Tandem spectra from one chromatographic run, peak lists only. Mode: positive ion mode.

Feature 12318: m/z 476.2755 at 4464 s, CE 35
335.3029 , 100
458.2997 , 6
243.1339 , 2
415.3113 , 1
457.4517 , 1
467.4116 , 1

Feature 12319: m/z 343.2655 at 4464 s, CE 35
325.3023 , 100
307.1365 , 4
314.3387 , 4
284.2747 , 2
300.1790 , 2
326.2704 , 2
233.0353 , 1
247.1894 , 1

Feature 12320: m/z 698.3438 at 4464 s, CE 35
551.4625 , 100
569.3748 , 72
401.2056 , 45
391.2965 , 40
623.3259 , 24
680.5282 , 16
668.1708 , 7
409.3769 , 5
651.4984 , 5
559.1710 , 4
565.7573 , 4
341.3004 , 4
663.6699 , 4
576.1267 , 4

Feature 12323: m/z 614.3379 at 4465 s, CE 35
596.5085 , 100
595.4637 , 65
549.2390 , 32
605.3014 , 28
582.1877 , 24
576.1501 , 23
353.4145 , 22
554.7608 , 22
507.0002 , 20
467.2068 , 19
605.9796 , 18
539.0330 , 16
437.1808 , 15
577.0386 , 15

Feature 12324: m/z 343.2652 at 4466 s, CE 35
325.2961 , 100
307.2372 , 5
247.2460 , 2
146.9675 , 1
326.3015 , 1
248.2712 , 1
300.3148 , 1

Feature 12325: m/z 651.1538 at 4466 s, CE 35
271.1356 , 100
519.2254 , 82
619.6371 , 23
633.4229 , 14
632.5118 , 10
590.7645 , 8
619.0104 , 8
433.1979 , 5
425.0956 , 4
403.1229 , 4
464.8760 , 3
565.3985 , 3
605.4203 , 3
547.4966 , 3

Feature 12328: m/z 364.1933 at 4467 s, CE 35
121.9421 , 100
243.2090 , 37
275.2144 , 23
346.3097 , 11
320.1922 , 5
277.2474 , 3
345.3273 , 2
318.2025 , 2
336.1970 , 2
331.3624 , 2
321.2397 , 1

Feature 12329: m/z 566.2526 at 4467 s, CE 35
548.3664 , 100
491.3403 , 24
271.0288 , 24
547.4111 , 21
272.1616 , 20
533.4487 , 19
419.2974 , 18
482.5024 , 18
404.3207 , 17
401.2098 , 16
434.0277 , 15
388.3260 , 12
318.2752 , 12
534.4522 , 11

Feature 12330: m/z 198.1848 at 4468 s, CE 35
82.9582 , 100
97.0383 , 81
106.9645 , 64
81.0487 , 62
68.9857 , 55
121.0604 , 49
95.0520 , 40
93.0286 , 36
163.1893 , 34
111.0722 , 32
114.0596 , 30
180.1359 , 28
79.0237 , 28
100.0519 , 27

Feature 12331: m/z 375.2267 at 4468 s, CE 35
357.2969 , 100
358.2654 , 31
340.2606 , 9
343.3318 , 8
331.2831 , 8
247.2381 , 5
312.3350 , 4
222.2829 , 4
330.3346 , 4
347.2992 , 4
333.0837 , 3
112.0472 , 3
316.3615 , 2
264.2515 , 2

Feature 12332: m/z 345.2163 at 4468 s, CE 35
328.2970 , 100
300.1776 , 45
284.2537 , 44
329.2665 , 26
301.1763 , 21
302.2979 , 14
191.0455 , 12
285.2401 , 11
174.0664 , 7
147.9914 , 6
176.1245 , 6
272.1696 , 6
219.0390 , 6
192.0807 , 5

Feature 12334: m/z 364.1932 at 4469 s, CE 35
121.9217 , 100
243.1207 , 40
275.1945 , 26
320.2677 , 6
345.3999 , 4
277.1653 , 3
331.4114 , 2
321.2237 , 2
318.1496 , 2
328.3566 , 2
176.0674 , 1
336.2644 , 1

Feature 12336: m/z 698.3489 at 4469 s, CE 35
551.4037 , 100
569.3251 , 54
391.2979 , 31
623.5159 , 19
401.2879 , 15
680.1519 , 12
409.1942 , 5
638.6943 , 5
680.9560 , 5
373.3035 , 5
423.4466 , 5
544.9936 , 4
455.2720 , 3
619.9808 , 3

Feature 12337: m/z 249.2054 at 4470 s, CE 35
173.0034 , 100
231.0959 , 41
114.9240 , 35
221.1702 , 15
234.1799 , 14
117.0272 , 12
175.0489 , 10
100.9697 , 9
189.1169 , 8
207.1947 , 7
193.1835 , 7
203.0527 , 6
191.2453 , 4
136.8380 , 4

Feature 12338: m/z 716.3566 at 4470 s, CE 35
409.3926 , 100
569.5208 , 92
698.5972 , 55
641.4479 , 33
587.3469 , 25
697.6399 , 23
586.5570 , 8
494.5607 , 8
680.4590 , 8
483.3959 , 7
308.1818 , 6
568.5536 , 5
423.2432 , 5
588.5256 , 5

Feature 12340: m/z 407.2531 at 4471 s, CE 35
389.3311 , 100
320.2722 , 76
331.3119 , 26
345.3433 , 13
375.2119 , 11
363.4477 , 10
390.3000 , 9
362.8260 , 3
372.3490 , 3
371.2561 , 1
292.3366 , 1
330.1008 , 1
358.3014 , 1
357.3433 , 1

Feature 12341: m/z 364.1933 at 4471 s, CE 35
121.9484 , 100
243.1340 , 31
275.1114 , 21
346.3397 , 10
276.1445 , 7
244.1469 , 6
347.2354 , 5
122.9899 , 5
277.1608 , 2
321.2085 , 2
318.2291 , 2
336.2641 , 1
176.0207 , 1
333.3238 , 1

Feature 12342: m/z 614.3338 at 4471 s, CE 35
596.4731 , 100
595.5471 , 87
578.3677 , 45
540.6946 , 39
453.3767 , 34
539.6520 , 34
569.5752 , 33
581.3826 , 26
554.5522 , 25
567.2071 , 25
405.2245 , 24
550.8971 , 23
564.3144 , 22
604.7885 , 21

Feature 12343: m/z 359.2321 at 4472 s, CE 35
342.2755 , 100
300.2024 , 60
341.3208 , 40
272.1799 , 25
324.3207 , 12
205.1008 , 11
148.0823 , 10
282.2296 , 10
193.1125 , 8
314.2000 , 5
296.3429 , 5
276.3175 , 4
188.1124 , 4
190.1142 , 4

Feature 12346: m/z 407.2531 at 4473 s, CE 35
389.2989 , 100
320.2166 , 77
363.1450 , 16
345.3657 , 11
390.3823 , 10
375.4133 , 10
330.7431 , 5
372.2338 , 4
347.2300 , 4
379.2049 , 3
292.2721 , 3
288.2885 , 2
358.4340 , 2
291.2493 , 2

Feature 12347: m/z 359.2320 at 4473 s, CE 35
342.3145 , 100
300.1996 , 62
341.3446 , 40
272.1665 , 27
324.2545 , 14
148.0594 , 13
205.1727 , 12
282.3408 , 9
193.2008 , 8
314.3513 , 7
340.4177 , 6
188.0999 , 5
296.3242 , 4
190.1515 , 4

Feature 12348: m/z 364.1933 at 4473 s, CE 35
121.9551 , 100
243.0985 , 30
275.1200 , 20
346.3500 , 8
244.2365 , 7
123.0208 , 6
347.2753 , 5
276.1898 , 4
277.2137 , 3
318.0822 , 2
321.3435 , 2
287.3201 , 1
176.0289 , 1
336.3271 , 1

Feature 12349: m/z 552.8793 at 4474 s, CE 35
405.3187 , 100
404.4293 , 28
406.3826 , 21
534.3865 , 16
365.2238 , 15
535.3848 , 14
477.4408 , 14
423.5031 , 9
506.5287 , 8
403.3761 , 8
170.0620 , 7
517.3090 , 7
478.6566 , 7
364.1802 , 6

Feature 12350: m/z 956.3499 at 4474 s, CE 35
473.4326 , 100
937.6734 , 62
721.3927 , 46
835.2267 , 43
938.5276 , 29
630.3559 , 28
508.5994 , 28
401.8619 , 27
893.4162 , 25
535.4379 , 24
827.6346 , 23
824.4113 , 22
807.4185 , 20
919.4651 , 19

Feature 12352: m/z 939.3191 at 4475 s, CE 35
636.3454 , 100
922.3496 , 33
923.3798 , 22
669.7235 , 20
847.6782 , 18
866.5629 , 16
779.6929 , 15
931.7265 , 14
550.2285 , 13
635.2859 , 12
559.3005 , 12
811.8654 , 11
908.8366 , 11
721.4258 , 11

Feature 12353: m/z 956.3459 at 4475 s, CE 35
473.1973 , 100
937.5118 , 82
826.3618 , 54
901.5237 , 34
721.2940 , 31
829.2479 , 31
725.3854 , 30
938.5422 , 30
933.6122 , 29
780.5579 , 20
705.1996 , 20
628.5674 , 20
557.0122 , 20
864.3659 , 20

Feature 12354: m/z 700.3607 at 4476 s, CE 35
571.4147 , 100
553.4156 , 55
682.3994 , 34
393.3490 , 32
625.4410 , 31
570.5169 , 24
552.4003 , 23
551.6017 , 14
392.4326 , 13
457.4131 , 10
681.4421 , 10
425.4475 , 9
261.2421 , 9
409.2413 , 8

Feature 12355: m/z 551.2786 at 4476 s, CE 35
403.2437 , 100
404.2749 , 88
364.1687 , 24
421.0684 , 10
476.2822 , 10
188.0426 , 10
475.2507 , 9
275.2446 , 9
243.2443 , 8
532.5526 , 6
170.0777 , 6
533.4528 , 6
422.2477 , 5
309.2493 , 4

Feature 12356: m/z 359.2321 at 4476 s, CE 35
342.2829 , 100
300.1971 , 67
272.1916 , 35
343.2809 , 32
341.3073 , 27
148.0452 , 16
205.0844 , 15
301.2389 , 15
324.2452 , 15
282.1790 , 12
273.1930 , 10
314.2302 , 6
193.0858 , 6
188.1006 , 6

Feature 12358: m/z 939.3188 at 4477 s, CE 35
922.4722 , 100
801.6988 , 70
636.2002 , 56
812.5198 , 56
811.4220 , 45
633.5546 , 45
580.3084 , 40
761.6454 , 38
634.7055 , 35
351.8734 , 34
774.6603 , 33
785.1492 , 33
914.4472 , 32
668.8827 , 30

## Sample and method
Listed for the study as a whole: Petroselinum crispum, blank sample
Acquired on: LTQ-FT (Thermo Fisher Scientific)
This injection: cultivar: Paramount; treatment: cultivation shelf grown; tissue: root; organism: Petroselinum crispum
Dataset: LC-MS analysis of parsley
Accession: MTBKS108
